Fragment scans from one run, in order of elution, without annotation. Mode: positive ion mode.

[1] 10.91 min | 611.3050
  x: 83.0816 | intensity: 56
  x: 123.0394 | intensity: 101
  x: 126.0546 | intensity: 75
  x: 137.0576 | intensity: 75
  x: 138.0529 | intensity: 405
  x: 168.0619 | intensity: 127
  x: 183.0637 | intensity: 63
  x: 186.0771 | intensity: 62
  x: 193.0799 | intensity: 85
  x: 195.0973 | intensity: 58
  x: 204.0880 | intensity: 98
  x: 207.1017 | intensity: 60
  x: 209.0796 | intensity: 70
  x: 223.0938 | intensity: 68
  x: 252.2692 | intensity: 78
  x: 264.2697 | intensity: 999
  x: 265.2705 | intensity: 148
  x: 282.2806 | intensity: 123
  x: 293.1732 | intensity: 60
  x: 309.1317 | intensity: 55
  x: 309.1674 | intensity: 56
  x: 609.3361 | intensity: 74

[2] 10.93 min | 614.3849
  x: 123.0398 | intensity: 182
  x: 126.0531 | intensity: 117
  x: 127.0378 | intensity: 63
  x: 137.0586 | intensity: 82
  x: 138.0533 | intensity: 840
  x: 144.0648 | intensity: 138
  x: 163.0717 | intensity: 65
  x: 168.0656 | intensity: 191
  x: 181.0849 | intensity: 96
  x: 195.0987 | intensity: 90
  x: 197.0795 | intensity: 72
  x: 204.0870 | intensity: 96
  x: 251.1294 | intensity: 83
  x: 252.2678 | intensity: 116
  x: 264.2708 | intensity: 999
  x: 265.2750 | intensity: 250
  x: 282.2815 | intensity: 117
  x: 295.1499 | intensity: 71
  x: 325.1620 | intensity: 86
  x: 503.4980 | intensity: 68
  x: 520.5099 | intensity: 116
  x: 521.5057 | intensity: 62

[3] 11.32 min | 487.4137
  x: 97.0620 | intensity: 37
  x: 123.0399 | intensity: 80
  x: 181.0802 | intensity: 76
  x: 197.0856 | intensity: 44
  x: 209.0774 | intensity: 53
  x: 223.0983 | intensity: 34
  x: 238.1102 | intensity: 35
  x: 283.1181 | intensity: 41
  x: 485.3953 | intensity: 78
  x: 487.4120 | intensity: 999

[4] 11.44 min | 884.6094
  x: 123.0383 | intensity: 73
  x: 137.0516 | intensity: 41
  x: 181.0835 | intensity: 54
  x: 184.0722 | intensity: 280
  x: 185.0780 | intensity: 24
  x: 193.0837 | intensity: 28
  x: 209.0764 | intensity: 34
  x: 221.1141 | intensity: 23
  x: 223.0900 | intensity: 28
  x: 237.1108 | intensity: 33
  x: 251.1277 | intensity: 45
  x: 255.1181 | intensity: 28
  x: 283.0178 | intensity: 32
  x: 305.9846 | intensity: 29
  x: 325.1647 | intensity: 25
  x: 341.3087 | intensity: 23
  x: 342.1645 | intensity: 23
  x: 407.2049 | intensity: 23
  x: 479.2310 | intensity: 27
  x: 627.5390 | intensity: 30
  x: 628.5480 | intensity: 33
  x: 884.6072 | intensity: 999

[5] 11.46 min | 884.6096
  x: 113.0614 | intensity: 30
  x: 123.0396 | intensity: 56
  x: 137.0579 | intensity: 33
  x: 181.0859 | intensity: 45
  x: 184.0731 | intensity: 347
  x: 193.0850 | intensity: 42
  x: 197.0767 | intensity: 39
  x: 209.0765 | intensity: 37
  x: 221.1127 | intensity: 38
  x: 239.0791 | intensity: 26
  x: 239.1272 | intensity: 35
  x: 251.0977 | intensity: 49
  x: 251.1250 | intensity: 32
  x: 283.0250 | intensity: 61
  x: 293.1758 | intensity: 35
  x: 305.9860 | intensity: 27
  x: 325.1588 | intensity: 32
  x: 365.1900 | intensity: 41
  x: 403.2033 | intensity: 27
  x: 625.5159 | intensity: 29
  x: 627.5239 | intensity: 75
  x: 884.6079 | intensity: 999

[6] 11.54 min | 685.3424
  x: 123.0398 | intensity: 143
  x: 124.9984 | intensity: 40
  x: 137.0557 | intensity: 121
  x: 179.0669 | intensity: 62
  x: 179.1024 | intensity: 41
  x: 181.0823 | intensity: 82
  x: 184.0736 | intensity: 999
  x: 193.0860 | intensity: 91
  x: 195.0964 | intensity: 50
  x: 209.1127 | intensity: 41
  x: 237.1127 | intensity: 140
  x: 250.2499 | intensity: 73
  x: 251.1249 | intensity: 40
  x: 253.1043 | intensity: 64
  x: 255.1242 | intensity: 82
  x: 267.1227 | intensity: 61
  x: 293.1674 | intensity: 44
  x: 325.1631 | intensity: 74
  x: 329.1600 | intensity: 50
  x: 341.1535 | intensity: 85
  x: 369.1891 | intensity: 57
  x: 386.1877 | intensity: 52

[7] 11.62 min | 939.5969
  x: 123.0387 | intensity: 155
  x: 137.0508 | intensity: 63
  x: 184.0721 | intensity: 61
  x: 193.0833 | intensity: 67
  x: 219.1380 | intensity: 51
  x: 255.1218 | intensity: 62
  x: 265.1034 | intensity: 58
  x: 293.1748 | intensity: 54
  x: 325.1625 | intensity: 61
  x: 353.1559 | intensity: 64
  x: 379.1729 | intensity: 57
  x: 409.2256 | intensity: 55
  x: 453.2144 | intensity: 60
  x: 471.2574 | intensity: 65
  x: 527.3068 | intensity: 54
  x: 937.6008 | intensity: 66
  x: 939.5989 | intensity: 999

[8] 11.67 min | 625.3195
  x: 123.0386 | intensity: 296
  x: 137.0566 | intensity: 102
  x: 179.1068 | intensity: 104
  x: 181.0820 | intensity: 178
  x: 193.0834 | intensity: 197
  x: 195.0971 | intensity: 114
  x: 197.0753 | intensity: 77
  x: 209.0779 | intensity: 209
  x: 223.0944 | intensity: 76
  x: 237.1132 | intensity: 137
  x: 255.1161 | intensity: 114
  x: 267.1211 | intensity: 135
  x: 279.1200 | intensity: 69
  x: 279.1613 | intensity: 74
  x: 283.1155 | intensity: 77
  x: 293.1337 | intensity: 70
  x: 323.1503 | intensity: 108
  x: 325.1678 | intensity: 122
  x: 355.1746 | intensity: 99
  x: 540.0078 | intensity: 168
  x: 622.0275 | intensity: 999
  x: 623.0287 | intensity: 204

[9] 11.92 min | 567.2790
  x: 121.0598 | intensity: 105
  x: 123.0395 | intensity: 500
  x: 137.0555 | intensity: 169
  x: 179.1052 | intensity: 102
  x: 181.0834 | intensity: 203
  x: 193.0834 | intensity: 113
  x: 195.1041 | intensity: 127
  x: 209.0749 | intensity: 103
  x: 219.1347 | intensity: 100
  x: 237.1113 | intensity: 138
  x: 251.1287 | intensity: 160
  x: 253.1402 | intensity: 108
  x: 265.1050 | intensity: 132
  x: 281.2930 | intensity: 122
  x: 282.2821 | intensity: 711
  x: 283.2833 | intensity: 234
  x: 299.3046 | intensity: 194
  x: 310.3135 | intensity: 999
  x: 311.3189 | intensity: 205
  x: 321.1290 | intensity: 118
  x: 323.1469 | intensity: 99
  x: 327.3401 | intensity: 157

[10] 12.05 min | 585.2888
  x: 121.0612 | intensity: 290
  x: 123.0407 | intensity: 999
  x: 137.0556 | intensity: 500
  x: 165.0498 | intensity: 208
  x: 181.0826 | intensity: 482
  x: 195.0998 | intensity: 208
  x: 197.0765 | intensity: 263
  x: 209.0781 | intensity: 343
  x: 221.1151 | intensity: 235
  x: 237.1134 | intensity: 370
  x: 253.1434 | intensity: 261
  x: 255.1228 | intensity: 393
  x: 269.1356 | intensity: 368
  x: 279.1214 | intensity: 240
  x: 281.1338 | intensity: 217
  x: 295.1539 | intensity: 263
  x: 309.1689 | intensity: 199
  x: 313.1633 | intensity: 251
  x: 327.1442 | intensity: 224
  x: 329.1597 | intensity: 373
  x: 341.1594 | intensity: 270
  x: 585.2958 | intensity: 245

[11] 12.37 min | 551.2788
  x: 121.0583 | intensity: 908
  x: 123.0389 | intensity: 848
  x: 137.0572 | intensity: 787
  x: 163.1093 | intensity: 489
  x: 179.0666 | intensity: 731
  x: 181.0837 | intensity: 999
  x: 193.0819 | intensity: 579
  x: 195.0999 | intensity: 588
  x: 197.0782 | intensity: 977
  x: 209.0796 | intensity: 441
  x: 223.0943 | intensity: 553
  x: 235.0934 | intensity: 489
  x: 235.1319 | intensity: 567
  x: 237.1122 | intensity: 739
  x: 249.1452 | intensity: 541
  x: 253.1444 | intensity: 506
  x: 279.1232 | intensity: 887
  x: 293.1350 | intensity: 541
  x: 295.1563 | intensity: 735
  x: 307.1490 | intensity: 458
  x: 309.1296 | intensity: 450
  x: 549.3051 | intensity: 515

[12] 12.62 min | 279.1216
  x: 121.0986 | intensity: 52
  x: 123.0348 | intensity: 82
  x: 153.0489 | intensity: 52
  x: 165.0927 | intensity: 70
  x: 191.1033 | intensity: 71
  x: 221.1165 | intensity: 211
  x: 233.1147 | intensity: 77
  x: 277.1452 | intensity: 64
  x: 277.1828 | intensity: 194
  x: 279.1210 | intensity: 999

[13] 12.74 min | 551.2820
  x: 121.0613 | intensity: 309
  x: 123.0382 | intensity: 999
  x: 123.0777 | intensity: 227
  x: 137.0533 | intensity: 543
  x: 179.0670 | intensity: 277
  x: 181.0834 | intensity: 526
  x: 193.0842 | intensity: 538
  x: 195.1005 | intensity: 367
  x: 197.0785 | intensity: 333
  x: 207.0980 | intensity: 347
  x: 209.0799 | intensity: 258
  x: 221.1168 | intensity: 249
  x: 237.1107 | intensity: 519
  x: 251.1230 | intensity: 487
  x: 267.1248 | intensity: 224
  x: 281.1409 | intensity: 299
  x: 293.1399 | intensity: 429
  x: 295.1170 | intensity: 420
  x: 295.1542 | intensity: 299
  x: 309.1700 | intensity: 282
  x: 311.1441 | intensity: 241
  x: 323.1435 | intensity: 265

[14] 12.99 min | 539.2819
  x: 121.0604 | intensity: 49
  x: 123.0390 | intensity: 147
  x: 137.0572 | intensity: 57
  x: 181.0847 | intensity: 78
  x: 195.0972 | intensity: 46
  x: 209.0805 | intensity: 70
  x: 235.1304 | intensity: 42
  x: 237.1089 | intensity: 83
  x: 251.1254 | intensity: 62
  x: 252.2674 | intensity: 101
  x: 253.1062 | intensity: 47
  x: 253.2749 | intensity: 49
  x: 264.2700 | intensity: 999
  x: 265.1381 | intensity: 43
  x: 265.2713 | intensity: 211
  x: 267.1209 | intensity: 44
  x: 279.1196 | intensity: 44
  x: 281.1357 | intensity: 73
  x: 282.2817 | intensity: 149
  x: 283.2840 | intensity: 45
  x: 293.1412 | intensity: 57
  x: 293.1772 | intensity: 57

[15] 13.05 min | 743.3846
  x: 123.0395 | intensity: 278
  x: 137.0570 | intensity: 128
  x: 165.0509 | intensity: 126
  x: 184.0714 | intensity: 999
  x: 185.0752 | intensity: 100
  x: 193.0814 | intensity: 218
  x: 223.0906 | intensity: 138
  x: 237.1098 | intensity: 142
  x: 253.1046 | intensity: 96
  x: 255.1216 | intensity: 158
  x: 267.1574 | intensity: 94
  x: 295.1557 | intensity: 125
  x: 325.1650 | intensity: 90
  x: 329.1567 | intensity: 103
  x: 337.1594 | intensity: 88
  x: 365.1944 | intensity: 94
  x: 379.1786 | intensity: 101
  x: 381.1902 | intensity: 149
  x: 385.1779 | intensity: 198
  x: 387.1963 | intensity: 100
  x: 395.2040 | intensity: 91
  x: 605.5522 | intensity: 186

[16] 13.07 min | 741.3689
  x: 123.0388 | intensity: 261
  x: 137.0540 | intensity: 135
  x: 181.0796 | intensity: 119
  x: 183.0670 | intensity: 87
  x: 184.0725 | intensity: 999
  x: 193.0839 | intensity: 108
  x: 195.1072 | intensity: 102
  x: 197.0779 | intensity: 93
  x: 209.0767 | intensity: 95
  x: 209.1146 | intensity: 73
  x: 221.1197 | intensity: 85
  x: 223.0962 | intensity: 110
  x: 251.1234 | intensity: 93
  x: 253.1036 | intensity: 92
  x: 255.1220 | intensity: 128
  x: 267.1212 | intensity: 89
  x: 309.1696 | intensity: 111
  x: 329.1518 | intensity: 108
  x: 381.1913 | intensity: 120
  x: 385.1798 | intensity: 101
  x: 605.5558 | intensity: 88
  x: 739.6296 | intensity: 70

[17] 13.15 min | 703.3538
  x: 123.0392 | intensity: 280
  x: 137.0560 | intensity: 256
  x: 181.0845 | intensity: 199
  x: 183.0611 | intensity: 155
  x: 184.0724 | intensity: 999
  x: 193.0844 | intensity: 137
  x: 195.0996 | intensity: 145
  x: 197.0781 | intensity: 105
  x: 209.0767 | intensity: 99
  x: 237.1120 | intensity: 146
  x: 251.0900 | intensity: 159
  x: 255.1207 | intensity: 252
  x: 279.1203 | intensity: 146
  x: 295.1492 | intensity: 126
  x: 313.1637 | intensity: 112
  x: 329.1593 | intensity: 236
  x: 337.2750 | intensity: 147
  x: 339.2924 | intensity: 172
  x: 341.1530 | intensity: 109
  x: 343.1737 | intensity: 142
  x: 369.1935 | intensity: 120
  x: 385.1876 | intensity: 100

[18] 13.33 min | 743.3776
  x: 121.0604 | intensity: 118
  x: 123.0396 | intensity: 432
  x: 137.0543 | intensity: 151
  x: 181.0811 | intensity: 240
  x: 183.0608 | intensity: 109
  x: 184.0725 | intensity: 999
  x: 195.0977 | intensity: 123
  x: 197.0784 | intensity: 211
  x: 209.0789 | intensity: 149
  x: 223.0939 | intensity: 185
  x: 237.1110 | intensity: 157
  x: 251.1270 | intensity: 110
  x: 255.1215 | intensity: 189
  x: 267.1245 | intensity: 122
  x: 295.1526 | intensity: 173
  x: 313.1649 | intensity: 138
  x: 329.1644 | intensity: 162
  x: 383.1711 | intensity: 136
  x: 385.1865 | intensity: 215
  x: 399.1918 | intensity: 102
  x: 605.5530 | intensity: 194
  x: 741.6343 | intensity: 98

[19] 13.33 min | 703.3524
  x: 107.0817 | intensity: 82
  x: 121.0595 | intensity: 77
  x: 123.0401 | intensity: 490
  x: 137.0550 | intensity: 110
  x: 179.0699 | intensity: 89
  x: 179.1058 | intensity: 84
  x: 181.0802 | intensity: 117
  x: 183.0643 | intensity: 88
  x: 184.0731 | intensity: 999
  x: 185.0754 | intensity: 114
  x: 195.1001 | intensity: 80
  x: 197.0780 | intensity: 97
  x: 209.0797 | intensity: 119
  x: 237.1085 | intensity: 99
  x: 255.1223 | intensity: 172
  x: 256.1242 | intensity: 76
  x: 313.1604 | intensity: 90
  x: 325.1688 | intensity: 96
  x: 329.1609 | intensity: 146
  x: 339.2924 | intensity: 190
  x: 343.1742 | intensity: 127
  x: 399.1953 | intensity: 77

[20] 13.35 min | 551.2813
  x: 123.0391 | intensity: 999
  x: 137.0574 | intensity: 365
  x: 165.0484 | intensity: 307
  x: 181.0818 | intensity: 528
  x: 193.0823 | intensity: 239
  x: 197.0792 | intensity: 234
  x: 209.0806 | intensity: 701
  x: 223.0942 | intensity: 283
  x: 237.1110 | intensity: 475
  x: 249.1113 | intensity: 316
  x: 251.1269 | intensity: 595
  x: 253.1025 | intensity: 234
  x: 255.1217 | intensity: 241
  x: 267.1207 | intensity: 250
  x: 271.1124 | intensity: 243
  x: 279.1166 | intensity: 532
  x: 293.1378 | intensity: 276
  x: 293.1733 | intensity: 239
  x: 295.1196 | intensity: 261
  x: 295.1536 | intensity: 365
  x: 309.1328 | intensity: 336
  x: 309.1669 | intensity: 371

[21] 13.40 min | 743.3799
  x: 123.0372 | intensity: 275
  x: 137.0558 | intensity: 244
  x: 179.0702 | intensity: 175
  x: 181.0834 | intensity: 261
  x: 183.0661 | intensity: 118
  x: 184.0735 | intensity: 999
  x: 195.0988 | intensity: 157
  x: 197.0790 | intensity: 138
  x: 207.0973 | intensity: 114
  x: 209.0806 | intensity: 116
  x: 211.0933 | intensity: 113
  x: 223.0937 | intensity: 172
  x: 237.1071 | intensity: 170
  x: 251.1320 | intensity: 140
  x: 255.1205 | intensity: 216
  x: 369.1889 | intensity: 139
  x: 379.1734 | intensity: 119
  x: 383.2133 | intensity: 118
  x: 385.1843 | intensity: 128
  x: 387.2035 | intensity: 192
  x: 397.1940 | intensity: 112
  x: 605.5526 | intensity: 203

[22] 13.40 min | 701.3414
  x: 123.0403 | intensity: 182
  x: 137.0549 | intensity: 120
  x: 181.0795 | intensity: 110
  x: 183.0612 | intensity: 78
  x: 184.0737 | intensity: 999
  x: 193.0838 | intensity: 109
  x: 195.1001 | intensity: 73
  x: 197.0780 | intensity: 67
  x: 223.0919 | intensity: 74
  x: 237.1103 | intensity: 95
  x: 251.1238 | intensity: 133
  x: 255.1218 | intensity: 195
  x: 323.1471 | intensity: 63
  x: 329.1603 | intensity: 89
  x: 339.2932 | intensity: 100
  x: 341.1555 | intensity: 106
  x: 369.1891 | intensity: 72
  x: 379.1738 | intensity: 74
  x: 381.1953 | intensity: 66
  x: 385.1815 | intensity: 77
  x: 387.2036 | intensity: 70
  x: 699.6317 | intensity: 95

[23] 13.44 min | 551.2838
  x: 121.0598 | intensity: 329
  x: 123.0390 | intensity: 999
  x: 137.0565 | intensity: 442
  x: 165.0885 | intensity: 262
  x: 177.0901 | intensity: 293
  x: 179.0655 | intensity: 295
  x: 181.0842 | intensity: 577
  x: 193.0829 | intensity: 408
  x: 209.0802 | intensity: 579
  x: 223.0919 | intensity: 447
  x: 237.1063 | intensity: 504
  x: 251.0880 | intensity: 436
  x: 251.1254 | intensity: 304
  x: 267.1217 | intensity: 346
  x: 293.1382 | intensity: 366
  x: 295.1476 | intensity: 371
  x: 307.1492 | intensity: 450
  x: 309.1356 | intensity: 354
  x: 309.1722 | intensity: 349
  x: 313.1621 | intensity: 267
  x: 323.1479 | intensity: 262
  x: 549.3860 | intensity: 416

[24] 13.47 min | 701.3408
  x: 86.0922 | intensity: 91
  x: 123.0401 | intensity: 421
  x: 137.0556 | intensity: 181
  x: 181.0835 | intensity: 216
  x: 184.0713 | intensity: 999
  x: 193.0847 | intensity: 105
  x: 197.0793 | intensity: 182
  x: 209.0778 | intensity: 257
  x: 211.0970 | intensity: 124
  x: 235.1319 | intensity: 125
  x: 237.1024 | intensity: 95
  x: 237.1449 | intensity: 91
  x: 253.1047 | intensity: 124
  x: 255.1237 | intensity: 257
  x: 267.1201 | intensity: 151
  x: 311.1471 | intensity: 95
  x: 329.1575 | intensity: 90
  x: 339.2884 | intensity: 128
  x: 341.1590 | intensity: 115
  x: 369.1960 | intensity: 97
  x: 385.1850 | intensity: 116
  x: 401.1744 | intensity: 90

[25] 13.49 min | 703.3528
  x: 121.0612 | intensity: 56
  x: 123.0401 | intensity: 173
  x: 137.0555 | intensity: 125
  x: 165.0533 | intensity: 58
  x: 179.0670 | intensity: 55
  x: 181.0824 | intensity: 56
  x: 184.0730 | intensity: 999
  x: 185.0742 | intensity: 59
  x: 195.1001 | intensity: 75
  x: 209.0790 | intensity: 74
  x: 223.0946 | intensity: 78
  x: 237.1116 | intensity: 54
  x: 253.1056 | intensity: 74
  x: 255.1209 | intensity: 167
  x: 267.1229 | intensity: 61
  x: 295.1527 | intensity: 60
  x: 309.1675 | intensity: 58
  x: 325.1636 | intensity: 83
  x: 329.1554 | intensity: 127
  x: 339.2894 | intensity: 131
  x: 341.1619 | intensity: 56
  x: 403.1949 | intensity: 91

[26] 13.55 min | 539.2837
  x: 121.0610 | intensity: 67
  x: 123.0387 | intensity: 129
  x: 137.0563 | intensity: 73
  x: 181.0846 | intensity: 41
  x: 193.0830 | intensity: 34
  x: 195.1012 | intensity: 70
  x: 197.0829 | intensity: 33
  x: 209.0782 | intensity: 27
  x: 221.1140 | intensity: 32
  x: 237.1113 | intensity: 59
  x: 249.1109 | intensity: 44
  x: 255.1207 | intensity: 50
  x: 267.1194 | intensity: 32
  x: 279.1195 | intensity: 30
  x: 281.2944 | intensity: 79
  x: 282.2808 | intensity: 999
  x: 283.2829 | intensity: 184
  x: 293.1382 | intensity: 33
  x: 293.1599 | intensity: 31
  x: 295.1505 | intensity: 48
  x: 299.3061 | intensity: 91
  x: 309.1310 | intensity: 44

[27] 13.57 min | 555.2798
  x: 121.0598 | intensity: 310
  x: 123.0396 | intensity: 999
  x: 137.0540 | intensity: 383
  x: 165.0518 | intensity: 202
  x: 179.0664 | intensity: 204
  x: 181.0832 | intensity: 591
  x: 193.0827 | intensity: 237
  x: 195.1009 | intensity: 276
  x: 197.0777 | intensity: 204
  x: 207.0994 | intensity: 207
  x: 209.0779 | intensity: 277
  x: 221.1172 | intensity: 277
  x: 223.0938 | intensity: 254
  x: 237.1122 | intensity: 409
  x: 253.1076 | intensity: 234
  x: 253.1426 | intensity: 198
  x: 255.1220 | intensity: 374
  x: 267.1200 | intensity: 276
  x: 279.1260 | intensity: 179
  x: 295.1216 | intensity: 184
  x: 311.1441 | intensity: 199
  x: 553.2997 | intensity: 245

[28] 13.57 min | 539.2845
  x: 123.0394 | intensity: 155
  x: 137.0576 | intensity: 75
  x: 165.0523 | intensity: 40
  x: 177.0849 | intensity: 51
  x: 179.0674 | intensity: 38
  x: 181.0834 | intensity: 105
  x: 193.0839 | intensity: 62
  x: 195.1002 | intensity: 73
  x: 209.0784 | intensity: 46
  x: 221.1123 | intensity: 39
  x: 223.0943 | intensity: 63
  x: 237.1122 | intensity: 58
  x: 251.1272 | intensity: 55
  x: 253.1055 | intensity: 36
  x: 255.1217 | intensity: 47
  x: 279.1588 | intensity: 40
  x: 281.2992 | intensity: 107
  x: 282.2808 | intensity: 999
  x: 283.2831 | intensity: 209
  x: 293.1722 | intensity: 38
  x: 299.3081 | intensity: 133
  x: 310.3100 | intensity: 38

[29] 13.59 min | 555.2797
  x: 121.0585 | intensity: 260
  x: 123.0389 | intensity: 999
  x: 137.0553 | intensity: 393
  x: 179.1013 | intensity: 167
  x: 181.0821 | intensity: 546
  x: 183.0622 | intensity: 156
  x: 193.0842 | intensity: 305
  x: 195.0992 | intensity: 184
  x: 209.0753 | intensity: 263
  x: 221.1133 | intensity: 284
  x: 223.0948 | intensity: 296
  x: 235.1292 | intensity: 160
  x: 237.1102 | intensity: 236
  x: 251.0888 | intensity: 197
  x: 255.1190 | intensity: 248
  x: 279.1259 | intensity: 159
  x: 295.1542 | intensity: 250
  x: 309.1346 | intensity: 250
  x: 309.1664 | intensity: 166
  x: 313.1622 | intensity: 179
  x: 323.1478 | intensity: 161
  x: 325.1670 | intensity: 151

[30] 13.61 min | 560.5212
  x: 123.0399 | intensity: 348
  x: 137.0575 | intensity: 178
  x: 165.0501 | intensity: 104
  x: 179.0680 | intensity: 102
  x: 181.0825 | intensity: 348
  x: 193.0820 | intensity: 120
  x: 195.0978 | intensity: 143
  x: 197.0806 | intensity: 181
  x: 207.0986 | intensity: 136
  x: 221.1138 | intensity: 170
  x: 235.1299 | intensity: 144
  x: 237.1122 | intensity: 179
  x: 253.1107 | intensity: 129
  x: 255.1197 | intensity: 128
  x: 277.1412 | intensity: 107
  x: 279.1160 | intensity: 141
  x: 279.1603 | intensity: 132
  x: 283.1183 | intensity: 129
  x: 295.1507 | intensity: 170
  x: 305.1754 | intensity: 141
  x: 313.1662 | intensity: 130
  x: 560.5220 | intensity: 999

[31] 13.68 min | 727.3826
  x: 120.9630 | intensity: 60
  x: 123.0381 | intensity: 235
  x: 137.0567 | intensity: 142
  x: 181.0822 | intensity: 99
  x: 195.0992 | intensity: 112
  x: 197.0771 | intensity: 101
  x: 209.0801 | intensity: 103
  x: 237.1092 | intensity: 101
  x: 251.1262 | intensity: 82
  x: 253.1009 | intensity: 61
  x: 295.1503 | intensity: 63
  x: 309.1287 | intensity: 62
  x: 313.1700 | intensity: 79
  x: 323.1495 | intensity: 67
  x: 329.1609 | intensity: 75
  x: 367.1718 | intensity: 86
  x: 385.1815 | intensity: 79
  x: 542.4893 | intensity: 105
  x: 605.5536 | intensity: 69
  x: 685.4389 | intensity: 999
  x: 686.4418 | intensity: 385
  x: 687.4492 | intensity: 91

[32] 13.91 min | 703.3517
  x: 86.0928 | intensity: 62
  x: 123.0385 | intensity: 122
  x: 124.9992 | intensity: 58
  x: 137.0557 | intensity: 91
  x: 181.0827 | intensity: 72
  x: 183.0632 | intensity: 61
  x: 184.0726 | intensity: 999
  x: 185.0777 | intensity: 74
  x: 197.0790 | intensity: 59
  x: 209.0780 | intensity: 75
  x: 223.0936 | intensity: 46
  x: 251.1279 | intensity: 67
  x: 255.1238 | intensity: 106
  x: 256.1318 | intensity: 50
  x: 267.1225 | intensity: 57
  x: 271.1143 | intensity: 51
  x: 313.1646 | intensity: 58
  x: 329.1554 | intensity: 73
  x: 339.2908 | intensity: 64
  x: 351.1834 | intensity: 44
  x: 353.1988 | intensity: 46
  x: 387.1960 | intensity: 46

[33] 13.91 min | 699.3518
  x: 121.0595 | intensity: 140
  x: 123.0385 | intensity: 381
  x: 137.0557 | intensity: 298
  x: 179.0716 | intensity: 174
  x: 184.0728 | intensity: 999
  x: 195.0983 | intensity: 125
  x: 197.0767 | intensity: 137
  x: 207.1001 | intensity: 146
  x: 209.0788 | intensity: 184
  x: 211.0918 | intensity: 131
  x: 237.1134 | intensity: 101
  x: 239.1263 | intensity: 98
  x: 251.1256 | intensity: 153
  x: 255.1207 | intensity: 421
  x: 267.1230 | intensity: 160
  x: 279.1223 | intensity: 100
  x: 313.1625 | intensity: 137
  x: 329.1552 | intensity: 143
  x: 341.1567 | intensity: 191
  x: 381.1874 | intensity: 122
  x: 383.2018 | intensity: 113
  x: 697.6079 | intensity: 163

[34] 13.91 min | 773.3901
  x: 121.0613 | intensity: 92
  x: 123.0383 | intensity: 229
  x: 137.0547 | intensity: 200
  x: 181.0840 | intensity: 164
  x: 183.0625 | intensity: 93
  x: 184.0731 | intensity: 999
  x: 193.0841 | intensity: 193
  x: 195.1011 | intensity: 82
  x: 197.0793 | intensity: 112
  x: 209.0779 | intensity: 176
  x: 211.0980 | intensity: 150
  x: 223.0965 | intensity: 97
  x: 239.1239 | intensity: 86
  x: 253.1058 | intensity: 86
  x: 267.1231 | intensity: 89
  x: 295.1513 | intensity: 132
  x: 311.1432 | intensity: 89
  x: 325.1668 | intensity: 79
  x: 329.1554 | intensity: 105
  x: 385.1942 | intensity: 81
  x: 385.2769 | intensity: 83
  x: 399.2010 | intensity: 125

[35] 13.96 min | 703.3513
  x: 121.0595 | intensity: 89
  x: 123.0392 | intensity: 227
  x: 137.0567 | intensity: 89
  x: 179.0661 | intensity: 59
  x: 181.0855 | intensity: 122
  x: 184.0726 | intensity: 999
  x: 185.0749 | intensity: 68
  x: 195.0983 | intensity: 108
  x: 197.0787 | intensity: 96
  x: 209.0769 | intensity: 115
  x: 211.0946 | intensity: 65
  x: 221.1136 | intensity: 61
  x: 235.1294 | intensity: 76
  x: 251.1229 | intensity: 77
  x: 255.1246 | intensity: 141
  x: 313.1649 | intensity: 54
  x: 325.1696 | intensity: 72
  x: 327.1443 | intensity: 60
  x: 329.1567 | intensity: 84
  x: 339.2936 | intensity: 55
  x: 385.1839 | intensity: 102
  x: 397.1911 | intensity: 57

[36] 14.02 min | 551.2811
  x: 123.0414 | intensity: 999
  x: 137.0566 | intensity: 281
  x: 177.0866 | intensity: 178
  x: 179.1051 | intensity: 174
  x: 181.0847 | intensity: 579
  x: 193.0857 | intensity: 191
  x: 195.1017 | intensity: 265
  x: 197.0800 | intensity: 433
  x: 209.0796 | intensity: 273
  x: 221.1156 | intensity: 242
  x: 249.1074 | intensity: 203
  x: 251.0966 | intensity: 191
  x: 251.1255 | intensity: 400
  x: 255.1275 | intensity: 254
  x: 267.1230 | intensity: 342
  x: 279.1257 | intensity: 320
  x: 295.1099 | intensity: 228
  x: 295.1509 | intensity: 252
  x: 309.1322 | intensity: 176
  x: 309.1711 | intensity: 222
  x: 323.1536 | intensity: 217
  x: 549.2735 | intensity: 275

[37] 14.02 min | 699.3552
  x: 123.0410 | intensity: 161
  x: 137.0582 | intensity: 209
  x: 179.0695 | intensity: 102
  x: 181.0851 | intensity: 116
  x: 183.0645 | intensity: 128
  x: 184.0737 | intensity: 999
  x: 193.0850 | intensity: 140
  x: 197.0857 | intensity: 160
  x: 209.0795 | intensity: 170
  x: 211.0947 | intensity: 93
  x: 223.0962 | intensity: 190
  x: 237.1150 | intensity: 91
  x: 253.1104 | intensity: 96
  x: 255.1216 | intensity: 182
  x: 325.1656 | intensity: 87
  x: 329.1621 | intensity: 145
  x: 337.1668 | intensity: 146
  x: 339.2909 | intensity: 90
  x: 341.1644 | intensity: 161
  x: 351.1843 | intensity: 125
  x: 383.1743 | intensity: 103
  x: 385.1881 | intensity: 104

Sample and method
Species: Homo sapiens
Instrument: maXis
This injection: method: Bruker maXis Impact II, C18 reversed-phase LC-MS/MS; material: sputum; clinical group: cystic fibrosis; extract: ethyl acetate and methanol
Data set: Longitudinal CF Sputum Samples
